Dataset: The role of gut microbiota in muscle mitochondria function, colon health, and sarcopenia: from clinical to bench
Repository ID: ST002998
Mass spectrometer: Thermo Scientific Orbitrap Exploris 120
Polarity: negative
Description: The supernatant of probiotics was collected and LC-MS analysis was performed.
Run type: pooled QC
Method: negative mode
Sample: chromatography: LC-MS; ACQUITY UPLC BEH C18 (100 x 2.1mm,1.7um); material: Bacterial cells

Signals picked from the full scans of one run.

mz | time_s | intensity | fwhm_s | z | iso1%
126.1 | 153 | 9.0e4 | 11 | - | -
468.1 | 154 | 1.5e6 | 3 | - | -
381.1 | 154 | 9.8e5 | 5 | - | -
514.3 | 154 | 8.5e5 | 3 | - | -
425.2 | 154 | 7.6e5 | 3 | - | -
234.1 | 154 | 6.9e5 | 3 | - | -
348.1 | 154 | 6.8e5 | 3 | - | -
224.1 | 154 | 6.3e5 | 6 | - | -
336.2 | 154 | 6.0e5 | 6 | 1 | 21
696.4 | 154 | 5.3e5 | 3 | 1 | 38
359.1 | 154 | 4.6e5 | 3 | - | -
659.3 | 154 | 3.7e5 | 4 | 1 | 33
588.3 | 154 | 2.9e5 | 4 | - | -
788.4 | 154 | 2.8e5 | 5 | 1 | 45
797.5 | 154 | 2.3e5 | 5 | 1 | 45
530.3 | 154 | 2.1e5 | 5 | - | -
258.1 | 154 | 1.9e5 | 6 | - | -
655.3 | 154 | 1.8e5 | 5 | - | -
238.1 | 154 | 1.7e5 | 3 | - | -
370.1 | 154 | 1.6e5 | 5 | - | -
448.2 | 154 | 1.3e5 | 5 | - | -
112.0 | 154 | 1.3e5 | 15 | - | -
532.3 | 154 | 1.0e5 | 4 | - | -
539.3 | 154 | 9.4e4 | 5 | - | -
516.2 | 154 | 2.3e6 | 4 | - | -
245.1 | 154 | 1.9e6 | 6 | - | -
256.1 | 154 | 6.1e5 | 5 | - | -
492.2 | 154 | 2.9e5 | 5 | - | -
293.2 | 154 | 1.3e5 | 3 | - | -
421.2 | 155 | 2.6e6 | 3 | 1 | 19
568.3 | 155 | 9.8e5 | 3 | - | -
503.3 | 155 | 8.9e5 | 3 | - | -
579.3 | 155 | 4.3e5 | 7 | - | -
334.1 | 155 | 3.5e5 | 5 | - | -
265.1 | 155 | 2.8e5 | 3 | - | -
399.2 | 155 | 2.4e5 | 3 | - | -
597.3 | 155 | 2.2e5 | 3 | - | -
102.0 | 155 | 2.0e5 | 12 | - | -
88.0 | 156 | 2.1e6 | 7 | - | -
387.2 | 156 | 2.5e6 | 4 | 1 | 15
300.2 | 156 | 2.4e6 | 3 | - | -
607.3 | 156 | 2.1e6 | 3 | 1 | 41
571.3 | 156 | 1.4e6 | 3 | 1 | 31
466.2 | 156 | 1.3e6 | 4 | - | -
189.1 | 156 | 1.1e6 | 7 | - | -
423.2 | 156 | 1.0e6 | 5 | - | -
545.3 | 156 | 8.7e5 | 5 | - | -
284.2 | 156 | 7.5e5 | 4 | - | -
207.1 | 156 | 7.4e5 | 5 | - | -
191.0 | 156 | 6.5e5 | 11 | - | -
142.1 | 156 | 5.9e5 | 4 | - | -
577.3 | 156 | 5.6e5 | 3 | - | -
511.3 | 156 | 4.5e5 | 3 | - | -
99.0 | 156 | 3.0e5 | 9 | - | -
288.2 | 157 | 2.5e6 | 3 | 1 | 20
351.1 | 157 | 2.2e6 | 4 | - | -
506.3 | 157 | 1.9e6 | 5 | 1 | 27
192.1 | 157 | 1.9e6 | 3 | - | -
174.1 | 157 | 1.7e6 | 9 | - | -
455.2 | 157 | 1.1e6 | 3 | - | -
380.2 | 157 | 1.1e6 | 6 | - | -
257.1 | 157 | 9.8e5 | 5 | - | -
480.2 | 157 | 9.6e5 | 2 | - | -
246.1 | 157 | 8.7e5 | 3 | - | -
205.1 | 157 | 8.7e5 | 3 | - | -
385.2 | 157 | 7.2e5 | 3 | - | -
360.2 | 157 | 6.6e5 | 8 | - | -
244.1 | 157 | 6.1e5 | 6 | - | -
450.2 | 157 | 3.9e5 | 3 | - | -
556.3 | 157 | 3.0e5 | 4 | - | -
317.1 | 157 | 3.0e5 | 4 | - | -
471.2 | 158 | 2.5e6 | 3 | 1 | 33
72.0 | 158 | 2.3e6 | 3 | - | -
469.3 | 158 | 1.2e6 | 6 | - | -
452.2 | 158 | 8.7e5 | 6 | - | -
262.1 | 158 | 6.5e5 | 5 | - | -
451.2 | 158 | 3.8e5 | 7 | - | -
522.2 | 158 | 3.0e5 | 3 | - | -
229.1 | 158 | 1.1e6 | 6 | - | -
103.0 | 158 | 8.3e5 | 11 | - | -
85.0 | 158 | 7.0e5 | 12 | - | -
235.1 | 159 | 2.0e6 | 3 | - | -
290.1 | 159 | 1.4e6 | 4 | - | -
255.1 | 159 | 1.4e6 | 4 | - | -
600.3 | 159 | 1.4e6 | 4 | 1 | 41
415.2 | 159 | 9.1e5 | 7 | - | -
526.3 | 159 | 8.2e5 | 4 | - | -
512.3 | 159 | 6.2e5 | 9 | - | -
426.2 | 160 | 2.3e6 | 3 | - | -
253.1 | 160 | 1.7e6 | 4 | - | -
263.1 | 160 | 1.7e6 | 5 | - | -
375.2 | 160 | 1.6e6 | 3 | 1 | 40
417.2 | 160 | 1.5e6 | 6 | - | -
486.2 | 160 | 1.4e6 | 5 | - | -
462.2 | 160 | 1.3e6 | 6 | - | -
454.3 | 160 | 9.7e5 | 5 | - | -
356.1 | 160 | 9.0e5 | 9 | - | -
509.2 | 160 | 8.2e5 | 3 | - | -
309.2 | 160 | 6.7e5 | 8 | - | -
580.3 | 160 | 6.3e5 | 6 | - | -
